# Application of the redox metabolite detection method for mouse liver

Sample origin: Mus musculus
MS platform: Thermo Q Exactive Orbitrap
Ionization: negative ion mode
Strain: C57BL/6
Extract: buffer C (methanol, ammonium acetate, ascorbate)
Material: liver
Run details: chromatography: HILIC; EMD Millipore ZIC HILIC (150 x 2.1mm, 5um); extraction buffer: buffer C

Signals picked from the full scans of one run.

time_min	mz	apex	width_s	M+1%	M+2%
10.04	439.050	2.3e4	16	-	-
10.04	555.011	2.2e4	10	-	-
10.04	312.937	2.1e4	6	-	-
10.06	426.057	1.1e5	15	-	-
10.06	495.101	9.2e4	4	18	-
10.06	448.005	7.8e4	14	-	-
10.06	466.003	7.5e4	13	-	-
10.06	365.052	7.3e4	21	-	-
10.06	517.025	6.4e4	11	-	-
10.06	750.064	5.4e4	13	-	-
10.06	800.075	4.5e4	11	-	-
10.06	162.958	2.3e4	24	-	-
10.08	385.016	4.5e4	14	-	-
10.09	158.127	8.5e4	446	-	-
10.09	341.005	8.2e4	12	-	-
10.09	247.049	6.7e4	14	-	-
10.09	499.061	5.1e4	10	-	-
10.09	137.025	4.2e4	47	-	-
10.09	155.071	3.6e4	45	-	-
10.09	234.158	3.3e4	9	-	-
10.09	606.024	3.2e4	17	-	-
10.09	141.019	2.7e4	28	-	-
10.09	194.059	2.7e4	13	-	-
10.09	139.001	2.4e4	9	-	-
10.09	659.116	2.1e4	15	-	-
10.11	557.082	1.5e5	14	16	-
10.13	419.068	1.6e5	17	18	-
10.13	111.020	1.1e5	19	-	-
10.13	230.022	6.8e4	15	-	-
10.13	402.061	6.1e4	15	-	-
10.13	401.007	4.8e4	12	-	-
10.13	341.109	4.6e4	15	-	-
10.13	563.070	4.1e4	12	-	-
10.13	930.115	4.0e4	11	-	-
10.13	366.993	3.4e4	14	-	-
10.13	669.049	2.8e4	11	-	-
10.13	298.070	2.7e4	13	-	-
10.13	358.108	2.6e4	13	-	-
10.13	210.029	2.6e4	9	-	-
10.15	493.027	1.2e5	9	-	-
10.15	378.987	2.7e4	14	-	-
10.15	313.044	2.1e4	12	-	-
10.17	203.067	1.9e5	15	-	-
10.17	286.060	1.2e5	5	-	-
10.17	185.057	1.2e5	15	-	-
10.17	468.130	5.5e4	7	-	-
10.17	613.143	4.4e4	12	17	-
10.17	531.050	4.2e4	8	-	-
10.17	332.062	3.7e4	8	-	-
10.17	494.047	3.6e4	14	-	-
10.17	537.038	3.6e4	14	-	-
10.17	644.025	3.2e4	14	-	-
10.17	379.070	3.0e4	9	-	-
10.17	369.057	2.9e4	26	-	-
10.17	274.104	2.8e4	13	-	-
10.17	308.099	2.8e4	17	-	-
10.19	379.029	1.4e5	10	-	-
10.19	425.003	4.6e4	15	-	-
10.19	406.032	3.3e4	11	-	-
10.20	207.015	1.9e5	31	-	-
10.20	357.104	1.8e5	18	-	-
10.20	618.088	5.4e4	12	17	-
10.20	377.013	3.9e4	7	-	-
10.20	820.088	3.7e4	11	-	-
10.20	429.031	3.5e4	16	-	-
10.20	191.010	3.4e4	15	-	-
10.20	509.082	2.5e4	13	-	-
10.20	337.042	2.4e4	14	-	-
10.20	648.202	2.3e4	11	-	-
10.20	443.014	2.2e4	11	-	-
10.24	258.038	1.2e5	12	-	-
10.24	174.052	7.0e4	11	-	-
10.24	130.999	6.1e4	29	-	-
10.24	650.041	4.6e4	13	-	-
10.24	313.004	2.9e4	25	-	-
10.24	186.038	2.8e4	11	-	-
10.24	305.212	2.4e4	46	-	-
10.24	223.134	2.3e4	23	-	-
10.24	107.934	2.1e4	11	-	-
10.24	165.997	2.1e4	13	-	-
10.26	423.040	5.4e4	11	-	-
10.26	351.099	5.2e4	11	-	-
10.26	330.575	4.4e4	15	-	-
10.26	662.160	2.9e4	11	-	-
10.26	441.050	2.4e4	11	-	-
10.26	361.039	2.3e4	11	-	-
10.28	213.002	7.5e4	18	-	-
10.28	405.029	6.3e4	12	-	-
10.28	343.029	5.0e4	11	-	-
10.28	281.027	3.8e4	21	-	-
10.28	533.136	3.6e4	18	-	-
10.28	372.971	3.0e4	14	-	-
10.28	198.054	3.0e4	9	-	-
10.28	251.017	2.9e4	7	-	-
10.28	199.134	2.7e4	13	-	-
10.28	184.977	2.2e4	18	-	-
10.28	164.981	2.2e4	18	-	-
10.31	192.973	6.2e4	13	-	-
10.31	390.982	5.3e4	18	-	-
10.31	252.994	4.6e4	13	-	-
